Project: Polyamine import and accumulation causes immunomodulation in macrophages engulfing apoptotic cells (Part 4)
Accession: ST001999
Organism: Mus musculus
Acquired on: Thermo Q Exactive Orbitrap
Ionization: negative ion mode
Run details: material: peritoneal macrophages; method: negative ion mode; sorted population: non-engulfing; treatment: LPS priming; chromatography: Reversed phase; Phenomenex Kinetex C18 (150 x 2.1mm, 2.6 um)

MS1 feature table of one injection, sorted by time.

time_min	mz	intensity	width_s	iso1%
0.68	161.099	3.2e4	2	-
0.68	130.058	2.8e4	3	-
0.68	185.017	1.4e5	9	-
0.68	480.990	9.0e4	6	-
0.68	209.999	6.4e4	8	-
0.68	292.002	4.9e4	14	-
0.68	555.963	4.6e4	2	-
0.68	182.988	3.9e4	5	-
0.68	414.961	2.9e4	4	-
0.68	267.021	2.4e4	4	-
0.69	314.968	1.4e5	5	-
0.69	278.986	1.1e5	6	-
0.69	532.982	1.0e5	5	-
0.69	442.992	9.8e4	6	-
0.69	450.980	8.8e4	4	-
0.69	591.024	8.7e4	6	-
0.69	100.984	8.4e4	4	-
0.69	157.011	8.1e4	4	-
0.69	204.970	7.9e4	4	-
0.69	346.974	7.6e4	5	-
0.69	471.033	7.2e4	12	-
0.69	82.002	7.2e4	15	-
0.69	303.005	5.8e4	3	-
0.69	108.005	5.3e4	6	-
0.69	778.992	5.2e4	3	-
0.69	658.953	5.0e4	9	-
0.69	114.979	4.5e4	3	-
0.69	926.966	4.1e4	4	-
0.69	548.956	3.9e4	3	-
0.69	176.983	3.0e4	10	-
0.69	360.989	1.3e5	6	-
0.69	234.981	1.2e5	5	-
0.69	398.987	1.2e5	7	-
0.69	806.987	1.2e5	13	22
0.69	821.002	1.0e5	8	-
0.69	518.967	7.7e4	3	-
0.69	428.976	7.4e4	7	-
0.69	553.011	7.2e4	4	-
0.69	567.985	7.1e4	7	-
0.69	661.969	6.8e4	6	-
0.69	696.988	6.6e4	3	-
0.69	590.967	5.8e4	8	-
0.69	109.985	5.4e4	19	-
0.69	672.969	5.3e4	7	-
0.69	898.935	4.1e4	5	-
0.69	609.488	4.0e4	5	-
0.69	725.987	3.9e4	7	-
0.69	504.951	3.5e4	2	-
0.69	668.957	3.2e4	6	-
0.69	538.996	3.2e4	6	-
0.69	587.982	3.0e4	2	-
0.70	152.977	1.0e5	6	-
0.70	368.976	7.4e4	4	-
0.70	683.981	6.2e4	7	-
0.70	436.964	5.0e4	4	-
0.70	830.948	4.0e4	8	-
0.70	218.949	4.0e4	8	-
0.70	264.971	3.7e4	6	-
0.70	384.972	3.0e4	4	-
0.71	238.993	9.9e4	16	-
0.71	464.959	9.6e4	7	-
0.71	888.990	9.5e4	12	-
0.71	382.956	8.7e4	6	-
0.71	141.028	7.4e4	7	-
0.71	614.986	7.4e4	4	-
0.71	100.008	6.8e4	7	-
0.71	682.973	6.7e4	5	-
0.71	196.983	6.5e4	6	-
0.71	600.970	6.4e4	5	-
0.71	286.973	5.9e4	4	-
0.71	577.010	5.8e4	6	-
0.71	508.964	5.5e4	5	-
0.71	912.950	5.5e4	7	-
0.71	128.979	5.4e4	7	-
0.71	411.991	5.0e4	6	-
0.71	171.001	5.0e4	8	-
0.71	598.954	4.5e4	3	-
0.71	712.963	4.0e4	7	-
0.71	354.961	3.8e4	3	-
0.71	347.020	3.3e4	4	-
0.71	562.936	2.9e4	4	-
0.71	551.952	2.3e4	3	-
0.71	546.962	1.1e5	10	-
0.71	748.945	6.5e4	6	-
0.71	576.951	5.8e4	7	-
0.71	519.976	5.7e4	6	-
0.71	844.962	5.7e4	3	-
0.71	680.958	4.8e4	5	-
0.71	524.996	4.2e4	6	-
0.71	493.993	4.1e4	5	-
0.71	211.008	3.8e4	13	-
0.71	754.973	3.3e4	7	-
0.71	846.978	3.2e4	2	-
0.71	734.929	3.1e4	3	-
0.71	681.945	2.5e4	3	-
0.72	613.960	5.0e4	6	-
0.72	300.953	3.1e4	6	-
0.72	85.039	9.1e4	13	-
0.72	657.976	3.4e4	5	-
0.72	322.000	3.4e4	14	-
0.72	580.974	3.0e4	2	-
0.72	136.006	1.9e4	4	-
0.73	649.988	6.5e4	7	-
0.73	740.955	4.8e4	9	-
0.73	494.948	4.7e4	7	-
0.73	762.960	4.6e4	4	-
0.73	717.974	4.3e4	9	-
0.73	621.977	4.2e4	3	-
0.73	695.962	3.8e4	6	-
0.73	302.968	3.7e4	5	-
0.73	572.959	3.5e4	5	-
0.74	710.968	1.1e5	14	-
0.74	773.975	2.8e4	6	-
0.74	87.027	1.8e4	8	-
0.75	601.979	9.0e4	7	-
0.75	792.971	8.4e4	14	-
0.75	158.988	5.4e4	16	-
0.75	615.993	5.0e4	6	-
0.75	654.962	4.8e4	5	-
0.75	650.967	4.7e4	12	-
0.75	732.972	4.7e4	12	-
0.75	486.006	4.7e4	7	-
0.75	751.965	4.5e4	7	-
0.75	860.958	4.0e4	14	-
0.75	691.969	3.7e4	7	-
0.75	223.031	3.4e4	9	-
0.75	638.008	3.2e4	5	-
0.75	609.966	2.8e4	7	-
0.75	621.950	2.8e4	4	-
0.75	322.995	2.7e4	5	-
0.75	643.482	2.5e4	8	-
0.75	278.996	2.3e4	11	-
0.75	739.000	1.5e5	11	-
0.75	628.965	1.1e5	9	-
0.75	635.972	6.9e4	6	-
0.75	736.965	4.5e4	6	-
0.75	765.984	4.2e4	8	-
0.75	758.977	4.2e4	13	-
0.75	664.986	4.1e4	7	-
0.75	691.491	3.0e4	2	-
0.75	942.958	2.9e4	13	-
0.75	833.970	2.6e4	7	-
0.75	195.991	2.6e4	13	-
0.75	655.942	2.3e4	3	-
0.75	114.979	2.2e4	3	-
0.75	131.985	2.0e4	7	-
0.76	140.994	3.5e4	4	-
0.76	847.986	3.0e4	7	-
0.76	814.977	2.9e4	8	-
0.76	140.034	2.3e4	3	-
0.76	169.011	2.2e4	5	-
0.76	754.506	2.1e4	7	-
0.76	126.995	1.5e5	7	-
0.76	855.979	2.8e4	6	-
0.76	140.985	2.5e4	3	-
0.76	816.931	2.5e4	4	-
0.77	808.943	3.4e4	7	-
0.77	644.938	2.8e4	13	-
0.77	115.989	2.4e4	6	-
0.77	727.999	2.3e4	1	-
0.77	903.005	6.2e4	12	-
0.77	404.003	4.5e4	14	-
0.77	705.994	4.2e4	10	-
0.77	822.960	4.1e4	9	-
0.77	836.981	4.0e4	5	-
0.77	672.002	3.8e4	10	-
0.77	698.980	3.6e4	8	-
0.77	739.983	3.1e4	7	-
0.77	157.993	3.1e4	16	-
0.77	684.962	2.7e4	5	-
0.77	99.007	2.6e4	16	-
0.77	487.002	2.6e4	8	-
0.77	807.989	1.9e4	5	-
0.78	140.997	3.9e4	6	-
0.78	553.992	3.6e4	13	-
0.79	759.478	2.4e4	2	-
0.79	442.002	7.5e4	14	-
0.79	970.992	5.6e4	12	-
0.79	956.976	5.1e4	12	-
0.79	553.036	4.6e4	12	-
0.79	713.003	4.3e4	10	-
0.79	918.984	3.8e4	6	-
0.79	787.997	3.6e4	9	-
0.79	616.974	3.6e4	4	-
0.79	843.998	3.1e4	7	-
0.79	802.994	2.8e4	7	-
0.79	650.490	2.4e4	2	-
0.79	677.475	2.1e4	2	-
0.79	384.971	1.7e4	2	-
0.80	874.973	8.1e4	13	-
0.80	720.010	4.0e4	11	-
0.80	828.997	3.1e4	9	-
0.80	802.014	2.8e4	7	-
0.80	862.990	2.8e4	8	-
0.80	500.977	2.3e4	4	-
0.80	137.023	1.7e4	2	-
0.81	746.995	5.5e4	9	-
0.81	778.955	4.9e4	8	-
0.81	780.988	3.4e4	7	-
0.81	836.007	3.2e4	6	-
0.81	766.967	2.0e4	7	-
0.81	711.971	1.9e4	3	-
0.82	195.996	2.9e4	13	-
0.82	686.016	2.1e4	3	-
0.82	593.021	1.9e4	3	-
0.82	305.000	1.8e4	6	-
0.83	141.033	3.8e4	8	-
0.83	582.980	2.9e4	9	-
0.83	132.922	2.5e4	5	-
0.83	703.028	2.1e4	7	-
0.83	267.021	1.7e4	5	-
0.83	858.018	2.9e4	6	-
0.83	795.006	2.8e4	8	-
0.83	277.987	2.5e4	8	-
0.83	870.981	2.0e4	5	-
0.83	429.014	1.9e4	5	-
0.83	717.043	1.9e4	4	-
0.84	673.994	2.7e4	6	-
0.85	277.995	6.5e4	16	-
0.85	821.993	2.9e4	5	-
0.85	892.009	2.3e4	6	-
0.85	747.497	2.2e4	4	-
0.85	360.999	2.1e4	8	-
0.85	427.986	2.1e4	10	-
0.85	877.989	1.9e4	3	-
0.85	947.031	3.6e4	7	-
0.85	881.001	3.4e4	7	-
0.85	591.991	2.6e4	8	-
0.85	761.993	2.4e4	3	-
0.85	903.995	2.3e4	4	-
0.85	877.008	2.1e4	4	-
0.86	375.015	7.1e4	14	-
0.86	223.010	2.9e4	2	-
0.86	869.999	2.8e4	6	-
0.86	810.005	2.7e4	7	-
0.86	911.000	2.2e4	2	-
0.86	99.976	2.2e4	11	-
0.86	621.980	1.9e4	2	-
0.86	948.989	1.9e4	5	-
0.86	101.000	1.7e4	5	-
0.86	372.986	1.5e4	3	-
0.86	783.026	1.6e5	9	22
0.86	113.992	1.6e5	14	-
0.86	769.010	1.3e5	9	16
0.86	126.995	1.3e5	9	-
0.86	716.996	1.3e5	8	20
0.86	797.041	1.1e5	9	-
0.86	731.012	9.6e4	9	-
0.86	865.028	9.2e4	7	23
0.86	851.012	8.2e4	7	-
0.86	754.996	5.3e4	5	-
0.86	879.044	5.3e4	8	-
0.86	754.004	4.3e4	7	-
0.86	933.014	3.9e4	7	-
0.86	836.994	3.4e4	5	-
0.86	718.956	3.0e4	3	-
0.86	68.781	2.8e4	7	-
0.86	387.000	2.8e4	8	-
0.86	817.017	2.7e4	2	-
0.86	70.338	2.7e4	6	-
0.86	896.982	2.6e4	4	-
0.86	554.990	2.3e4	3	-
0.86	846.942	2.2e4	4	-
0.86	961.046	2.2e4	5	-
0.86	735.014	2.1e4	2	-
0.86	308.979	2.1e4	2	-
0.86	795.987	1.9e4	2	-
0.86	824.026	1.9e4	2	-
0.86	169.047	1.4e4	5	-
0.87	590.988	1.4e5	12	-
0.87	672.993	1.2e5	7	-
0.87	456.972	1.1e5	12	14
0.87	702.981	9.2e4	6	-
0.87	798.999	5.3e4	7	-
0.87	784.983	5.2e4	8	-
0.87	606.963	4.4e4	8	-
0.87	813.014	3.8e4	8	-
0.87	568.964	3.5e4	5	-
0.87	866.984	3.5e4	9	-
0.87	918.991	3.3e4	4	-
0.87	76.002	2.7e4	25	-
0.87	332.995	2.4e4	13	-
0.87	290.990	2.2e4	6	-
0.87	713.504	1.8e4	2	-
0.87	682.974	1.7e4	4	-
0.87	538.975	1.2e5	10	-
0.87	620.978	9.4e4	10	-
0.87	688.966	4.3e4	5	-
0.87	904.965	3.6e4	12	-
0.87	972.951	2.0e4	4	-
0.87	169.011	2.0e4	11	-
0.87	511.017	1.9e4	6	-
0.88	126.995	1.1e5	10	-
0.88	770.963	2.9e4	12	-
0.89	374.968	1.0e5	14	-
0.89	524.959	4.3e4	9	-
0.89	126.996	7.9e4	5	-
0.89	576.972	5.5e4	7	-
0.89	224.978	4.5e4	17	-
0.89	726.940	3.6e4	4	-
0.89	890.948	3.2e4	6	-
0.89	662.960	2.9e4	2	-
0.89	587.962	2.8e4	10	-
0.89	494.948	2.6e4	6	-
0.89	636.952	2.4e4	2	-
0.89	510.980	2.1e4	2	-
0.89	928.942	2.1e4	2	-
0.89	592.946	1.7e4	3	-
0.89	740.980	1.5e4	2	-
0.89	562.993	1.4e4	2	-
0.90	292.966	7.0e4	7	-
0.90	614.949	4.8e4	5	-
0.90	442.956	4.2e4	7	-
0.90	658.978	4.2e4	10	-
0.90	142.011	2.8e4	17	-
0.90	876.932	2.6e4	3	-
0.90	554.949	2.2e4	8	-
0.90	644.961	2.1e4	3	-
0.90	580.957	1.8e4	3	-
0.90	696.952	4.5e4	5	-
0.90	562.957	2.5e4	6	-
0.90	263.979	2.4e4	8	-
0.90	518.967	1.9e4	2	-
0.90	654.940	1.8e4	2	-
0.91	764.939	2.8e4	3	-
0.91	414.961	2.7e4	5	-
0.91	562.936	2.5e4	6	-
0.92	412.966	8.3e4	7	-
0.92	494.969	6.5e4	8	-
0.92	532.946	5.9e4	4	-
0.92	346.974	5.1e4	6	-
0.92	600.934	3.6e4	4	-
0.92	682.937	3.5e4	3	-
0.92	480.933	2.6e4	4	-
0.92	630.923	2.6e4	3	-
0.92	668.920	2.5e4	4	-
0.92	548.920	2.2e4	4	-
0.92	510.943	2.2e4	5	-
0.92	436.964	1.9e4	4	-
0.92	698.910	1.8e4	2	-
0.92	616.907	1.6e4	3	-
0.92	416.954	1.5e4	4	-
0.92	171.076	1.1e4	3	-
0.92	466.974	3.8e4	5	-
0.92	278.950	2.9e4	9	-
0.92	504.951	2.3e4	3	-
0.92	158.006	1.3e4	8	-
0.92	508.901	1.2e4	2	-
0.93	382.956	9.3e4	7	-
0.93	360.953	4.2e4	8	-
0.93	330.942	2.3e4	8	-
0.93	320.934	2.1e4	9	-
0.93	400.945	2.0e4	6	-
0.93	412.945	2.0e4	7	-
0.93	654.906	1.5e4	3	-
0.93	572.938	1.5e4	2	-
0.94	330.963	1.4e5	10	-
0.94	384.971	9.1e4	7	-
0.94	314.968	8.0e4	8	-
0.94	128.958	6.7e4	16	-
0.94	316.947	6.5e4	16	-
0.94	450.943	6.4e4	6	-
0.94	268.942	5.6e4	12	-
0.94	518.931	4.6e4	6	-
0.94	114.988	3.6e4	23	-
0.94	332.958	3.5e4	7	-
0.94	480.953	3.4e4	8	-
0.94	452.959	3.3e4	6	-
0.94	318.942	3.1e4	10	-
0.94	466.917	3.0e4	4	-
0.94	586.918	2.9e4	4	-
0.94	264.970	2.9e4	10	-
0.94	316.927	2.8e4	9	-
0.94	384.914	2.6e4	7	-
0.94	354.961	2.4e4	6	-
0.94	346.937	2.3e4	8	-
0.94	250.955	2.3e4	6	-
0.94	398.930	2.3e4	7	-
0.94	386.930	2.1e4	5	-
0.94	544.907	1.9e4	8	-
0.94	520.889	1.8e4	7	-
0.94	306.955	1.8e4	5	-
0.94	184.959	1.8e4	12	-
0.94	372.927	1.5e4	3	-
0.94	374.943	1.3e4	5	-
0.94	116.931	1.3e4	14	-
0.94	250.000	1.3e4	6	-
0.94	414.925	1.1e4	4	-
0.94	436.927	5.6e4	9	-
0.94	398.951	4.2e4	10	-
0.94	248.939	3.4e4	12	-
0.94	422.948	2.4e4	6	-
0.94	334.950	2.3e4	9	-
0.94	466.937	2.0e4	6	-
0.94	490.936	2.0e4	8	-
0.94	534.904	1.9e4	5	-
0.94	558.923	1.8e4	6	-
0.94	264.934	1.5e4	12	-
0.94	167.996	1.3e4	22	-
0.95	452.902	2.1e4	7	-
